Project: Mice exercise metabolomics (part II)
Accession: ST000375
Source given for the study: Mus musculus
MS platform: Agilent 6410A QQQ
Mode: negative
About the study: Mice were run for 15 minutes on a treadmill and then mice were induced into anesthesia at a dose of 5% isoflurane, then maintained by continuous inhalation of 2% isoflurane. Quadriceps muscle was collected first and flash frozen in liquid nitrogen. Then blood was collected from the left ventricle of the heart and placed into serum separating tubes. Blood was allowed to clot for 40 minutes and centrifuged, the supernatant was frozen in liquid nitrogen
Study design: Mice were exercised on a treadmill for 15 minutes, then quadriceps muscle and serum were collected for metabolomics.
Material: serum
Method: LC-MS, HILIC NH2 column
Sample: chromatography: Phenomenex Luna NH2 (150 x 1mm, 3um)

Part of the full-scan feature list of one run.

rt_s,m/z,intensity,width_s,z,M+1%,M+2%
1304,397.872,9.1e2,10,-,-,-
1305,176.048,1.9e3,41,-,-,-
1305,256.240,9.2e2,100,-,-,-
1305,444.245,8.9e2,19,-,-,-
1305,372.974,7.9e2,18,-,-,-
1305,335.800,7.5e2,13,-,-,-
1306,310.904,2.2e3,14,-,-,-
1306,313.912,1.3e3,8,-,-,-
1307,209.938,2.2e3,12,-,-,-
1307,197.044,8.4e2,30,-,-,-
1308,212.933,9.5e2,24,-,-,-
1308,414.874,9.1e2,11,-,-,-
1308,365.894,8.8e2,47,-,-,-
1309,287.916,2.2e3,9,-,-,-
1309,255.825,2.0e3,43,-,-,-
1309,352.859,1.2e3,12,-,-,-
1309,414.882,8.6e2,20,-,-,-
1309,221.847,8.4e2,17,-,-,-
1310,337.902,2.0e3,155,-,-,-
1310,261.061,1.7e3,35,-,-,-
1310,209.069,1.0e3,10,-,-,-
1310,186.977,8.0e2,12,-,-,-
1310,195.036,7.7e2,34,-,-,-
1311,197.811,1.9e3,14,-,-,-
1311,283.266,1.5e3,10,-,-,-
1311,208.075,1.2e3,13,-,-,-
1312,260.925,1.2e3,14,-,-,-
1312,219.850,1.2e3,14,-,-,-
1312,199.808,1.0e3,17,-,-,-
1313,366.891,1.8e3,104,-,-,-
1313,195.814,1.7e3,34,-,-,-
1313,191.024,1.4e3,14,-,-,-
1313,276.936,1.2e3,60,-,-,-
1313,134.895,8.6e2,10,-,-,-
1314,196.908,1.6e3,61,-,-,-
1314,370.872,9.4e2,42,-,-,-
1314,253.021,8.3e2,10,-,-,-
1315,214.922,1.7e3,7,-,-,-
1315,477.269,9.5e2,98,-,-,-
1315,461.268,9.3e2,7,-,-,-
1315,143.113,7.8e2,9,-,-,-
1317,160.849,1.4e3,6,-,-,-
1317,198.959,1.0e3,11,-,-,-
1317,475.843,8.1e2,34,-,-,-
1317,263.063,8.0e2,14,-,-,-
1319,338.906,1.3e3,9,-,-,-
1319,156.955,1.3e3,9,-,-,-
1319,370.878,9.7e2,7,-,-,-
1320,274.887,1.1e3,12,-,-,-
1320,339.038,1.0e3,51,-,-,-
1320,177.047,8.0e2,15,-,-,-
1320,253.024,7.8e2,8,-,-,-
1321,257.933,2.3e3,14,-,-,-
1321,257.829,1.6e3,10,-,-,-
1321,164.842,8.4e2,6,-,-,-
1322,414.877,1.1e3,9,-,-,-
1323,248.977,1.1e3,17,-,-,-
1323,352.860,8.8e2,5,-,-,-
1324,259.931,1.5e3,8,-,-,-
1324,208.075,1.3e3,8,-,-,-
1324,285.100,1.2e3,15,-,-,-
1324,171.145,8.8e2,15,-,-,-
1325,442.872,9.1e2,43,-,-,-
1326,194.911,1.3e3,21,-,-,-
1326,518.853,9.6e2,32,-,-,-
1326,372.976,8.1e2,8,-,-,-
1327,337.904,1.9e3,30,-,-,-
1327,395.873,9.6e2,85,-,-,-
1327,439.880,8.3e2,33,-,-,-
1328,219.850,1.2e3,34,-,-,-
1328,191.022,1.2e3,9,-,-,-
1328,221.848,1.0e3,32,-,-,-
1328,211.936,9.2e2,8,-,-,-
1329,198.957,9.3e2,9,-,-,-
1330,297.829,1.9e3,27,-,-,-
1330,199.811,1.0e3,30,-,-,-
1330,186.977,9.5e2,22,-,-,-
1330,441.877,8.0e2,38,-,-,-
1331,160.847,1.6e3,50,-,-,-
1333,398.871,7.6e2,20,-,-,-
1334,487.286,1.8e3,69,1,39,-
1334,268.905,7.6e2,15,-,-,-
1334,293.893,7.5e2,16,-,-,-
1335,191.026,1.1e3,11,-,-,-
1335,290.912,1.0e3,41,-,-,-
1336,176.049,1.7e3,16,-,-,-
1336,299.825,1.3e3,41,-,-,-
1337,249.044,2.2e3,45,-,-,-
1337,283.269,1.8e3,49,-,-,-
1337,259.924,1.6e3,15,-,-,-
1337,162.843,1.4e3,27,-,-,-
1337,156.950,1.3e3,87,-,-,-
1338,314.910,2.2e3,6,1,21,-
1338,331.922,9.5e2,19,-,-,-
1338,329.928,9.2e2,35,-,-,-
1339,255.830,1.7e3,15,-,-,-
1339,174.065,7.4e2,17,-,-,-
1340,285.102,1.3e3,9,-,-,-
1340,171.141,8.6e2,27,-,-,-
1341,461.277,9.7e2,5,-,-,-
1342,208.080,1.2e3,13,-,-,-
1344,311.914,1.8e3,97,-,-,-
1344,212.935,7.8e2,19,-,-,-
1344,318.894,7.6e2,16,-,-,-
1345,475.848,7.9e2,26,-,-,-
1346,197.812,1.9e3,72,-,-,-
1346,272.886,1.4e3,11,-,-,-
1346,116.969,7.9e2,8,-,-,-
1347,297.825,1.9e3,9,-,-,-
1347,285.105,1.5e3,9,-,-,-
1347,195.817,1.5e3,11,-,-,-
1347,338.904,1.4e3,13,-,-,-
1347,198.962,1.3e3,12,-,-,-
1347,331.924,1.0e3,4,-,-,-
1348,260.924,1.3e3,41,-,-,-
1348,191.027,1.2e3,14,-,-,-
1348,534.811,8.8e2,36,-,-,-
1349,398.866,1.0e3,15,-,-,-
1349,500.842,7.4e2,22,-,-,-
1350,433.303,8.7e2,18,-,-,-
1351,214.919,1.8e3,41,-,-,-
1351,162.845,1.4e3,25,-,-,-
1352,314.911,2.3e3,24,-,-,-
1353,176.051,1.8e3,37,-,-,-
1353,199.811,9.6e2,7,-,-,-
1354,489.281,9.8e2,51,-,-,-
1356,272.890,1.5e3,41,-,-,-
1356,403.075,1.2e3,9,-,-,-
1356,370.872,9.7e2,72,-,-,-
1357,157.129,1.2e3,42,-,-,-
1357,248.978,1.2e3,38,-,-,-
1357,230.922,1.1e3,12,-,-,-
1358,211.935,9.5e2,64,-,-,-
1359,257.927,2.2e3,9,-,-,-
1360,287.914,2.2e3,7,-,-,-
1360,337.905,1.9e3,13,-,-,-
1360,299.823,1.2e3,31,-,-,-
1360,193.059,1.2e3,20,-,-,-
1361,276.932,1.4e3,21,-,-,-
1361,219.846,1.3e3,12,-,-,-
1361,157.125,1.2e3,11,-,-,-
1361,518.853,1.0e3,22,-,-,-
1362,155.952,1.8e3,54,-,-,-
1362,196.907,1.6e3,36,-,-,-
1363,297.827,1.7e3,84,-,-,-
1363,194.914,1.3e3,8,-,-,-
1364,176.047,1.7e3,10,-,-,-
1364,134.896,1.0e3,9,-,-,-
1364,177.043,1.0e3,34,-,-,-
1364,461.272,8.7e2,10,-,-,-
1364,174.063,8.1e2,14,-,-,-
1365,143.112,1.1e3,45,-,-,-
1365,285.050,8.2e2,17,-,-,-
1366,365.893,1.1e3,39,-,-,-
1366,439.879,8.7e2,18,-,-,-
1367,59.017,1.1e3,40,-,-,-
1367,433.299,1.0e3,49,-,-,-
1368,209.938,2.1e3,24,-,-,-
1368,287.918,2.1e3,16,-,-,-
1368,194.910,1.6e3,18,-,-,-
1368,219.849,1.1e3,32,-,-,-
1370,259.926,1.6e3,10,-,-,-
1370,276.936,1.6e3,22,-,-,-
1370,260.923,1.4e3,29,-,-,-
1370,285.102,1.4e3,14,-,-,-
1370,253.019,7.9e2,14,-,-,-
1371,198.959,1.2e3,20,-,-,-
1371,534.810,8.8e2,15,-,-,-
1372,272.887,1.6e3,56,-,-,-
1372,156.951,1.2e3,16,-,-,-
1372,442.871,1.0e3,30,-,-,-
1372,195.042,7.6e2,7,-,-,-
1374,249.045,1.9e3,8,-,-,-
1374,208.077,1.5e3,33,-,-,-
1375,116.967,1.1e3,26,-,-,-
1375,352.867,8.5e2,8,-,-,-
1376,259.923,1.6e3,10,-,-,-
1376,366.888,1.6e3,9,-,-,-
1376,329.927,1.2e3,25,-,-,-
1376,503.281,1.1e3,43,-,-,-
1377,160.848,1.3e3,21,-,-,-
1377,325.025,1.2e3,70,-,-,-
1377,233.053,1.0e3,12,-,-,-
1377,333.804,7.5e2,7,-,-,-
1378,332.921,2.1e3,76,-,-,-
1378,191.023,1.2e3,49,-,-,-
1378,256.239,8.3e2,27,-,-,-
1379,186.978,1.0e3,23,-,-,-
1380,212.939,8.5e2,26,-,-,-
1381,156.948,1.3e3,27,-,-,-
1382,331.922,1.1e3,35,-,-,-
1383,335.907,2.2e3,76,-,-,-
1385,253.023,9.8e2,11,-,-,-
1385,380.910,9.6e2,76,-,-,-
1385,115.081,8.4e2,53,-,-,-
1386,176.051,2.0e3,30,-,-,-
1386,440.877,1.8e3,112,-,-,-
1386,313.913,1.7e3,39,-,-,-
1386,195.814,1.6e3,51,-,-,-
1386,299.824,1.3e3,42,-,-,-
